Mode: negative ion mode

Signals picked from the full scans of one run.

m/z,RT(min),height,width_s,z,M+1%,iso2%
114.936,17.61,7.8e1,5,-,-,-
123.903,17.61,7.0e1,5,-,-,-
223.799,17.61,5.2e1,6,-,-,-
132.870,17.63,5.6e1,10,-,-,-
405.268,17.64,1.8e2,42,1,30,-
144.923,17.70,5.8e1,36,-,-,-
806.624,17.70,5.4e1,17,-,-,-
697.481,17.71,3.3e2,5,1,53,-
699.498,17.71,6.2e1,8,-,-,-
451.332,17.73,4.5e1,13,-,-,-
334.789,17.82,3.6e2,2,-,-,-
146.901,17.82,3.6e2,2,-,-,-
114.939,17.82,2.8e2,2,-,-,-
699.616,17.82,1.9e2,2,-,-,-
927.458,17.82,1.4e2,4,-,-,-
541.702,17.82,1.3e2,2,-,-,-
347.799,17.82,1.2e2,3,-,-,-
274.854,17.82,1.2e2,3,-,-,-
157.933,17.82,1.2e2,3,-,-,-
689.608,17.82,1.1e2,3,-,-,-
180.861,17.83,6.1e2,2,-,-,-
178.864,17.83,4.9e2,2,-,-,-
136.870,17.83,4.5e2,2,-,-,-
182.860,17.83,4.2e2,2,-,-,-
138.870,17.83,3.1e2,3,-,-,-
184.859,17.83,1.7e2,3,-,-,-
140.869,17.83,1.4e2,3,-,-,-
170.832,17.83,5.4e2,4,-,-,-
172.830,17.83,5.0e2,2,-,-,-
168.836,17.83,3.9e2,3,-,-,-
174.829,17.83,2.7e2,2,-,-,-
102.948,17.84,1.3e2,3,-,-,-
115.921,17.84,9.3e1,2,-,-,-
127.871,17.86,1.3e2,6,-,-,-
241.795,17.87,1.1e2,3,-,-,-
196.814,17.87,4.9e1,2,-,-,-
312.738,17.87,4.6e1,3,-,-,-
164.835,17.88,4.3e2,3,-,-,-
201.801,17.88,2.5e2,2,-,-,-
193.815,17.88,1.4e2,3,-,-,-
134.894,17.88,1.2e2,2,-,-,-
269.742,17.88,9.8e1,2,-,-,-
267.743,17.88,6.7e1,3,-,-,-
161.848,17.88,5.6e1,4,-,-,-
162.836,17.88,7.4e2,3,-,-,-
199.801,17.88,6.2e2,4,-,-,-
126.881,17.89,1.1e2,7,-,-,-
141.869,17.89,8.1e1,6,-,-,-
143.867,17.89,5.7e1,4,-,-,-
279.766,17.89,5.4e1,4,-,-,-
314.732,17.89,5.1e1,3,-,-,-
206.828,17.89,4.8e1,6,-,-,-
125.873,17.90,1.8e2,7,-,-,-
128.878,17.90,7.6e1,7,-,-,-
157.864,17.90,4.4e1,6,-,-,-
163.844,17.91,5.9e1,6,-,-,-
170.873,17.91,4.7e1,4,-,-,-
253.838,17.92,6.7e1,6,-,-,-
207.832,17.92,6.0e1,4,-,-,-
136.872,17.93,5.0e1,4,-,-,-
172.867,17.93,4.5e1,3,-,-,-
180.899,17.94,8.4e1,11,-,-,-
136.908,17.94,8.2e1,7,-,-,-
252.828,17.94,4.7e1,5,-,-,-
180.902,17.95,8.0e1,5,-,-,-
218.865,17.95,5.9e1,3,-,-,-
420.782,17.95,4.4e1,4,-,-,-
469.781,17.97,5.9e1,4,-,-,-
263.866,17.98,1.3e2,17,-,-,-
262.859,17.98,1.1e2,9,-,-,-
352.851,17.98,7.7e1,11,-,-,-
174.877,17.98,6.0e1,8,-,-,-
615.699,17.98,5.8e1,7,-,-,-
173.870,17.99,1.0e2,14,-,-,-
217.860,17.99,8.9e1,5,-,-,-
716.642,17.99,4.4e1,6,-,-,-
671.640,17.99,4.5e1,9,-,-,-
218.868,18.00,6.9e1,15,-,-,-
525.709,18.00,5.8e1,8,-,-,-
102.948,18.01,1.5e2,21,-,-,-
190.927,18.01,1.5e2,11,-,-,-
716.631,18.01,5.1e1,9,-,-,-
541.706,18.02,5.2e1,15,-,-,-
307.855,18.03,1.1e2,16,-,-,-
570.708,18.03,8.3e1,13,-,-,-
217.862,18.04,9.0e1,6,-,-,-
424.785,18.04,5.9e1,8,-,-,-
469.773,18.04,5.3e1,7,-,-,-
146.937,18.05,1.2e2,19,-,-,-
453.781,18.06,6.8e1,10,-,-,-
174.878,18.06,5.6e1,7,-,-,-
145.930,18.06,4.5e1,7,-,-,-
334.792,18.10,4.4e1,4,1,33,-
263.868,18.27,5.2e1,7,-,-,-
137.009,18.37,5.3e1,30,-,-,-
190.927,18.40,4.9e1,10,-,-,-
137.009,19.34,5.4e1,59,-,-,-
137.012,19.40,5.6e1,4,-,-,-
